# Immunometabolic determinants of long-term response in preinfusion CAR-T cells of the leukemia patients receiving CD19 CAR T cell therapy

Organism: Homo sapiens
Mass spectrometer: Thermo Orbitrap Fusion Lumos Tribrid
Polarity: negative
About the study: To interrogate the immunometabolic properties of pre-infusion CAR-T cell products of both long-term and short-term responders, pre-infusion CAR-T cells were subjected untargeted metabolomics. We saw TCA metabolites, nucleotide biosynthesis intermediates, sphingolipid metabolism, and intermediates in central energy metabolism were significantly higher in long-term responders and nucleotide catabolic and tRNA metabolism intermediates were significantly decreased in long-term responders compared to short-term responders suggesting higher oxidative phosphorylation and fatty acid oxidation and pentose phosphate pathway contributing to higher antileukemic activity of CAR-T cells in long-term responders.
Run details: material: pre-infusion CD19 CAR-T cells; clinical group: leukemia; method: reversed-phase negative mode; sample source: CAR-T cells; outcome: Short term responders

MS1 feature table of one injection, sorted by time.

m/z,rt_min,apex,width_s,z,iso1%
674.7843,1.02,1.5e5,2,-,-
654.9831,1.02,1.5e5,3,-,-
169.8348,1.02,1.3e5,5,-,-
836.9418,1.02,1.2e5,2,-,-
167.8375,1.02,1.2e5,4,-,-
305.8175,1.02,1.2e5,2,-,-
352.8623,1.02,1.1e5,5,-,-
472.8215,1.02,1.0e5,3,-,-
425.0932,1.02,1.0e5,3,-,-
292.9244,1.02,1.0e5,5,-,-
594.9792,1.02,1.0e5,3,-,-
619.0050,1.02,9.1e4,3,-,-
816.7254,1.02,8.5e4,4,-,-
431.0379,1.02,8.3e4,3,-,-
354.0737,1.02,8.3e4,3,-,-
136.8988,1.02,8.1e4,4,-,-
532.9790,1.02,7.4e4,4,-,-
225.8291,1.02,7.3e4,12,-,-
296.8962,1.02,6.3e4,4,-,-
292.0738,1.02,5.9e4,2,-,-
592.7805,1.02,5.8e4,4,-,-
612.9969,1.02,5.7e4,3,-,-
772.7611,1.02,5.0e4,2,-,-
175.8504,1.02,4.7e4,9,-,-
141.8687,1.02,4.7e4,9,-,-
575.0415,1.03,2.7e5,3,-,-
716.9829,1.03,2.5e5,3,-,-
175.8405,1.03,2.4e5,7,-,-
173.8433,1.03,2.2e5,7,-,-
319.8126,1.03,1.9e5,5,-,-
445.9938,1.03,1.9e5,3,-,-
737.1998,1.03,1.6e5,2,-,-
279.0496,1.03,1.6e5,4,-,-
532.8427,1.03,1.5e5,3,-,-
151.8747,1.03,1.5e5,2,-,-
229.0128,1.03,1.4e5,5,-,-
381.8130,1.03,1.3e5,5,-,-
321.8098,1.03,1.2e5,5,-,-
493.0384,1.03,1.1e5,2,-,-
695.0001,1.03,1.1e5,2,-,-
652.8028,1.03,1.0e5,3,-,-
673.0195,1.03,9.0e4,2,-,-
161.8764,1.03,8.5e4,4,-,-
178.8347,1.03,8.5e4,7,-,-
403.7947,1.03,8.2e4,7,-,-
814.9604,1.03,8.1e4,3,-,-
159.8793,1.03,7.9e4,4,-,-
177.8376,1.03,7.3e4,7,-,-
738.9647,1.03,7.1e4,3,-,-
241.7592,1.03,7.0e4,5,-,-
794.7438,1.03,6.8e4,3,-,-
715.2169,1.03,6.7e4,3,-,-
219.8398,1.03,6.4e4,5,-,-
676.9638,1.03,6.0e4,4,-,-
656.9800,1.03,5.7e4,3,-,-
481.9703,1.03,5.7e4,3,-,-
383.8100,1.03,5.2e4,4,-,-
650.9413,1.03,5.2e4,3,-,-
202.0495,1.04,2.6e5,5,-,-
201.9988,1.04,2.3e5,3,-,-
355.0897,1.04,9.4e4,3,-,-
135.0305,1.04,5.2e4,4,-,-
202.4734,1.05,3.4e5,3,-,-
112.9860,1.05,2.3e5,3,-,-
181.0394,1.05,7.5e4,4,-,-
224.8404,1.05,6.3e4,7,-,-
117.0198,1.06,1.3e5,6,-,-
375.0714,1.06,1.2e5,5,-,-
284.8436,1.06,1.1e5,7,-,-
245.0442,1.06,1.1e5,4,-,-
222.8430,1.06,1.1e5,10,-,-
159.9659,1.06,6.9e4,4,-,-
286.8420,1.06,5.8e4,3,-,-
437.0715,1.06,5.1e4,3,-,-
186.9663,1.06,5.0e4,5,-,-
457.0318,1.06,4.4e4,5,-,-
100.9340,1.07,5.7e4,3,-,-
222.8307,1.07,5.5e4,4,-,-
197.8010,1.07,2.4e5,7,-,-
112.9861,1.07,2.2e5,4,-,-
165.0347,1.07,2.1e5,3,-,-
195.8042,1.07,1.6e5,6,-,-
316.7087,1.07,1.5e5,9,-,-
318.7057,1.07,1.3e5,5,-,-
151.8749,1.07,1.3e5,3,-,-
199.7978,1.07,1.0e5,10,-,-
314.7116,1.07,9.7e4,8,-,-
114.9346,1.07,9.6e4,5,-,-
129.0198,1.07,9.1e4,18,-,-
188.8669,1.07,7.6e4,7,-,-
197.8263,1.07,7.2e4,6,-,-
224.8275,1.07,7.1e4,2,-,-
343.7918,1.07,6.2e4,10,-,-
195.8293,1.07,5.2e4,6,-,-
260.7683,1.07,4.6e4,7,-,-
117.9291,1.08,2.5e5,5,-,-
377.0875,1.08,1.2e5,4,-,-
297.7347,1.08,8.4e4,7,-,-
170.9979,1.08,6.4e4,5,-,-
410.7439,1.08,5.7e4,5,-,-
472.7440,1.08,5.3e4,6,-,-
468.7032,1.08,4.8e4,5,-,-
296.8705,1.08,4.4e4,6,-,-
164.8400,1.11,1.5e5,8,-,-
197.8233,1.11,1.1e5,6,-,-
270.7991,1.11,9.4e4,6,-,-
199.8157,1.11,9.0e4,7,-,-
210.8427,1.11,6.0e4,6,-,-
199.8203,1.11,5.6e4,4,-,-
388.7622,1.11,5.4e4,6,-,-
274.8407,1.11,5.2e4,6,-,-
114.9346,1.12,1.9e5,2,-,-
268.8020,1.12,1.2e5,6,-,-
339.7504,1.12,1.0e5,7,-,-
166.8367,1.12,8.9e4,6,-,-
266.8051,1.12,8.0e4,6,-,-
341.7947,1.12,7.9e4,12,-,-
295.7375,1.12,6.1e4,9,-,-
397.7094,1.12,5.7e4,6,-,-
341.7473,1.12,5.2e4,7,-,-
281.7914,1.12,5.1e4,8,-,-
279.7942,1.12,5.0e4,8,-,-
208.8456,1.12,4.6e4,6,-,-
168.8329,1.12,4.4e4,8,-,-
178.8845,1.14,5.9e4,8,-,-
202.0564,1.15,2.9e5,7,-,-
425.0826,1.15,1.4e5,3,-,-
413.6519,1.15,1.1e5,3,-,-
411.6549,1.15,1.1e5,2,-,-
337.7533,1.15,9.2e4,6,-,-
566.0525,1.15,8.7e4,8,1,27
587.0317,1.15,8.4e4,4,-,-
316.8549,1.15,8.2e4,9,-,-
415.6489,1.15,7.9e4,2,-,-
441.6833,1.15,7.2e4,2,-,-
338.8370,1.15,6.7e4,8,-,-
439.6859,1.15,5.9e4,3,-,-
276.8361,1.15,5.6e4,10,-,-
443.6797,1.15,5.2e4,2,-,-
447.0648,1.15,5.1e4,2,-,-
539.1400,1.15,4.8e4,7,-,-
359.7351,1.15,4.6e4,9,-,-
409.6586,1.15,4.5e4,2,-,-
202.0527,1.17,1.6e5,7,-,-
174.8877,1.18,3.0e5,14,-,-
127.8708,1.18,3.0e5,6,-,-
231.8637,1.18,2.6e5,18,-,-
112.9997,1.18,2.3e5,6,-,-
118.9273,1.18,1.9e5,6,-,-
188.8668,1.18,8.7e4,10,-,-
254.8540,1.18,8.2e4,11,-,-
102.9571,1.18,7.0e4,3,-,-
226.0858,1.18,6.8e4,2,-,-
334.7952,1.18,6.1e4,11,-,-
114.9345,1.19,2.6e5,4,-,-
186.8661,1.19,1.2e5,18,-,-
233.8607,1.19,7.0e4,16,-,-
202.0580,1.20,2.7e5,7,-,-
170.8712,1.20,1.2e5,27,-,-
498.7040,1.20,8.5e4,4,-,-
121.0299,1.20,7.2e4,21,-,-
128.8783,1.20,6.7e4,27,-,-
496.7070,1.20,6.6e4,4,-,-
236.8877,1.20,5.7e4,14,-,-
202.0962,1.21,3.5e5,4,-,-
202.4735,1.21,2.3e5,2,-,-
201.6816,1.21,1.3e5,6,-,-
202.1055,1.21,1.2e5,8,-,-
442.0044,1.21,9.8e4,3,-,-
211.8311,1.21,9.3e4,8,-,-
557.0014,1.21,8.5e4,3,-,-
181.9480,1.21,6.6e4,5,-,-
382.0013,1.21,4.9e4,3,-,-
161.8504,1.22,3.5e5,8,-,-
465.9747,1.22,3.2e5,2,1,19
404.1055,1.22,3.2e5,2,-,-
440.0269,1.22,3.1e5,2,1,23
163.8473,1.22,2.9e5,18,-,-
118.9271,1.22,2.8e5,5,-,-
455.1029,1.22,2.8e5,3,1,12
241.7940,1.22,2.2e5,8,-,-
201.6864,1.22,2.0e5,3,-,-
559.0456,1.22,1.9e5,2,-,-
429.0591,1.22,1.7e5,3,-,-
380.0041,1.22,1.7e5,3,-,-
203.8434,1.22,1.4e5,8,-,-
257.8198,1.22,1.4e5,7,-,-
255.8228,1.22,1.4e5,6,-,-
555.0042,1.22,1.4e5,2,-,-
243.7910,1.22,1.3e5,9,-,-
119.9473,1.22,1.3e5,3,-,-
664.1629,1.22,1.2e5,2,-,-
126.8812,1.22,1.2e5,26,-,-
808.3127,1.22,1.2e5,4,-,-
493.0042,1.22,1.2e5,3,-,-
421.9710,1.22,1.1e5,3,-,-
122.8945,1.22,1.1e5,7,-,-
527.9751,1.22,1.1e5,3,-,-
501.9518,1.22,1.1e5,2,-,-
219.8630,1.22,1.1e5,19,-,-
503.9489,1.22,1.1e5,3,-,-
431.1053,1.22,1.1e5,3,-,-
409.0973,1.22,1.0e5,2,-,-
507.0741,1.22,1.0e5,3,-,-
277.7708,1.22,1.0e5,8,-,-
495.0015,1.22,1.0e5,2,-,-
420.0227,1.22,9.6e4,3,-,-
165.8443,1.22,9.4e4,10,-,-
279.7678,1.22,9.3e4,7,-,-
491.9983,1.22,9.3e4,2,-,-
487.9568,1.22,8.5e4,3,-,-
508.0146,1.22,8.5e4,2,-,-
256.8469,1.22,8.4e4,7,-,-
503.0329,1.22,8.2e4,2,-,-
129.8676,1.22,7.8e4,7,-,-
308.0994,1.22,7.1e4,7,-,-
617.0045,1.22,7.0e4,3,-,-
517.0045,1.22,6.8e4,3,-,-
146.9664,1.22,6.3e4,2,-,-
161.8577,1.22,6.3e4,4,-,-
513.0613,1.22,6.2e4,3,-,-
497.9858,1.22,6.1e4,2,-,-
433.0041,1.22,6.0e4,3,-,-
197.8958,1.22,6.0e4,13,-,-
579.0054,1.22,6.0e4,3,-,-
549.9575,1.22,5.9e4,3,-,-
318.8027,1.22,5.3e4,6,-,-
390.0328,1.22,5.1e4,3,-,-
585.9339,1.22,4.9e4,3,-,-
529.9237,1.22,4.7e4,3,-,-
321.7609,1.22,4.7e4,13,-,-
523.0904,1.22,4.5e4,2,-,-
259.8165,1.22,4.4e4,12,-,-
175.8880,1.22,4.4e4,12,-,-
122.0251,1.23,1.1e5,28,-,-
200.9671,1.23,8.2e4,10,-,-
207.0506,1.23,5.5e4,280,-,-
178.2934,1.23,5.4e4,9,-,-
187.8740,1.24,1.7e5,18,-,-
126.9054,1.24,1.3e5,11,-,-
116.9331,1.24,1.2e5,7,-,-
111.0203,1.24,1.1e5,11,-,-
176.8848,1.24,1.1e5,14,-,-
189.8710,1.24,1.1e5,18,-,-
251.8225,1.24,9.9e4,18,-,-
201.9990,1.24,9.7e4,4,-,-
343.9955,1.24,9.6e4,4,-,-
199.9006,1.24,8.9e4,18,-,-
110.9760,1.24,7.4e4,3,-,-
244.8979,1.24,6.1e4,9,-,-
226.0856,1.24,5.6e4,2,-,-
247.8582,1.24,5.4e4,13,-,-
213.8735,1.24,5.3e4,18,-,-
116.9239,1.24,4.6e4,7,-,-
164.9574,1.25,3.1e5,18,-,-
102.9570,1.25,9.7e4,9,-,-
136.8948,1.25,7.4e4,17,-,-
184.9164,1.25,6.0e4,25,-,-
172.8681,1.25,6.0e4,27,-,-
133.9921,1.26,3.4e5,2,-,-
628.0576,1.27,2.7e5,3,1,20
115.9211,1.27,1.7e5,16,-,-
658.9873,1.27,1.2e5,5,1,19
119.9078,1.27,5.2e4,9,-,-
686.0166,1.27,4.8e4,3,-,-
232.9447,1.27,4.7e4,11,-,-
299.8514,1.27,4.6e4,17,-,-
241.8239,1.31,1.2e5,3,-,-
243.8206,1.31,7.3e4,3,-,-
216.8222,1.31,7.2e4,4,-,-
224.8081,1.31,4.9e4,4,-,-
112.9994,1.32,2.2e5,3,-,-
228.8462,1.32,1.5e5,6,-,-
230.8433,1.32,1.1e5,6,-,-
111.0202,1.32,1.0e5,3,-,-
176.8752,1.32,6.7e4,4,-,-
183.8488,1.32,6.3e4,4,-,-
185.8458,1.32,4.8e4,3,-,-
202.0581,1.34,2.6e5,6,-,-
202.1024,1.34,1.4e5,4,-,-
202.0518,1.34,1.1e5,3,-,-
116.0356,1.34,6.3e4,35,-,-
202.1119,1.34,4.6e4,5,-,-
115.0039,1.35,5.9e4,5,-,-
221.9027,1.35,5.1e4,7,-,-
127.8704,1.36,3.0e5,3,-,-
342.8254,1.36,7.4e4,14,-,-
201.3519,1.36,4.7e4,7,-,-
112.9993,1.37,2.4e5,13,-,-
126.9052,1.37,1.3e5,23,-,-
135.0508,1.37,8.9e4,182,-,-
524.9396,1.37,8.3e4,11,-,-
136.9100,1.37,8.2e4,30,-,-
232.9026,1.37,4.6e4,16,-,-
197.9035,1.38,2.9e5,18,-,-
241.8924,1.38,2.9e5,14,-,-
114.9343,1.38,2.7e5,5,-,-
118.9270,1.38,2.1e5,6,-,-
180.9000,1.38,1.4e5,26,-,-
352.8542,1.38,1.3e5,10,-,-
202.4722,1.38,8.3e4,4,-,-
137.8993,1.38,7.7e4,16,-,-
420.8418,1.38,7.5e4,10,-,-
192.9295,1.38,7.4e4,15,-,-
309.8801,1.38,7.1e4,16,-,-
236.9294,1.38,5.5e4,11,-,-
410.8132,1.38,5.4e4,14,-,-
223.9021,1.38,5.2e4,19,-,-
166.0182,1.39,6.7e4,5,-,-
329.8390,1.39,4.7e4,12,-,-
182.8971,1.41,5.0e4,26,-,-
114.9343,1.42,2.3e5,3,-,-
261.8512,1.42,1.6e5,11,-,-
127.0151,1.42,1.3e5,39,-,-
307.8565,1.42,5.8e4,10,-,-
371.9015,1.42,4.6e4,15,-,-
127.8704,1.43,2.7e5,7,-,-
202.0995,1.44,2.0e5,4,-,-
115.9209,1.44,1.5e5,5,-,-
146.0461,1.44,1.1e5,4,-,-
100.9337,1.44,8.2e4,13,-,-
146.9237,1.44,5.8e4,11,-,-
119.9076,1.44,7.9e4,15,-,-
163.8978,1.44,7.9e4,9,-,-
421.9466,1.45,9.1e4,3,-,-
275.0888,1.45,6.6e4,4,-,-
421.0061,1.45,6.5e4,5,-,-
422.9542,1.46,2.1e5,4,1,15
380.9877,1.46,1.4e5,4,-,-
391.0166,1.46,1.0e5,5,-,-
442.9880,1.46,8.3e4,3,-,-
411.9177,1.46,6.5e4,4,1,35
412.9984,1.46,6.1e4,3,-,-
402.9695,1.46,5.8e4,3,-,-
155.8659,1.46,5.4e4,9,-,-
115.9208,1.47,3.3e5,2,-,-
136.8918,1.47,1.8e5,6,-,-
122.8942,1.47,1.6e5,4,-,-
132.9236,1.47,1.3e5,7,-,-
501.0706,1.47,1.1e5,3,1,30
345.0108,1.47,1.1e5,4,-,-
135.8949,1.47,7.0e4,5,-,-
124.8913,1.47,5.1e4,6,-,-
569.0585,1.47,5.0e4,3,-,-
225.0545,1.48,2.7e5,3,-,-
114.9342,1.48,2.7e5,5,-,-
284.9636,1.48,2.6e5,4,-,-
286.9606,1.48,2.5e5,4,1,6
473.2974,1.48,2.2e5,3,1,23
427.2919,1.48,2.1e5,3,-,-
248.9869,1.48,2.0e5,4,-,-
351.1766,1.48,1.9e5,3,1,15
338.1396,1.48,1.8e5,3,-,-
304.1784,1.48,1.6e5,3,-,-
189.0341,1.48,1.6e5,3,-,-
416.1558,1.48,1.5e5,3,-,-
215.0256,1.48,1.5e5,3,-,-
172.9915,1.48,1.4e5,3,-,-
260.0234,1.48,1.3e5,4,-,-
216.8538,1.48,1.3e5,16,1,22
143.9097,1.48,1.3e5,4,-,-
420.0988,1.48,1.3e5,3,1,23
250.9839,1.48,1.2e5,4,-,-
400.1396,1.48,1.2e5,3,-,-
321.0161,1.48,1.0e5,6,1,17
111.0201,1.48,1.0e5,18,-,-
341.1476,1.48,1.0e5,3,-,-
302.1627,1.48,9.2e4,3,-,-
310.9872,1.48,8.4e4,4,-,-
343.1439,1.48,8.1e4,3,-,-
103.9203,1.48,7.8e4,4,-,-
123.9021,1.48,7.8e4,4,-,-
408.9625,1.48,7.3e4,4,-,-
224.0468,1.48,7.0e4,3,-,-
346.1730,1.48,6.8e4,3,-,-
462.1616,1.48,6.5e4,3,-,-
419.1642,1.48,6.2e4,3,-,-
155.0464,1.48,6.1e4,3,-,-
211.0387,1.48,6.1e4,3,-,-
330.9460,1.48,5.8e4,4,-,-
340.9749,1.48,5.7e4,6,-,-
406.1270,1.48,5.4e4,3,-,-
405.0196,1.48,5.3e4,6,1,29
511.1013,1.48,5.2e4,4,-,-
156.8952,1.48,5.2e4,32,-,-
278.0602,1.48,5.0e4,4,-,-
190.8889,1.48,5.0e4,88,-,-
217.0225,1.48,4.6e4,2,-,-
337.0320,1.48,4.6e4,6,-,-
151.9415,1.48,4.6e4,3,-,-
259.0157,1.49,2.2e5,3,-,-
144.9236,1.49,2.2e5,10,-,-
100.9337,1.49,1.7e5,6,-,-
315.0502,1.49,1.0e5,3,-,-
124.1220,1.49,1.0e5,4,-,-
137.8992,1.49,8.2e4,10,-,-
261.0127,1.49,6.8e4,4,-,-
340.1367,1.49,6.0e4,3,-,-
202.1119,1.49,5.8e4,6,-,-
613.1404,1.49,4.8e4,4,-,-
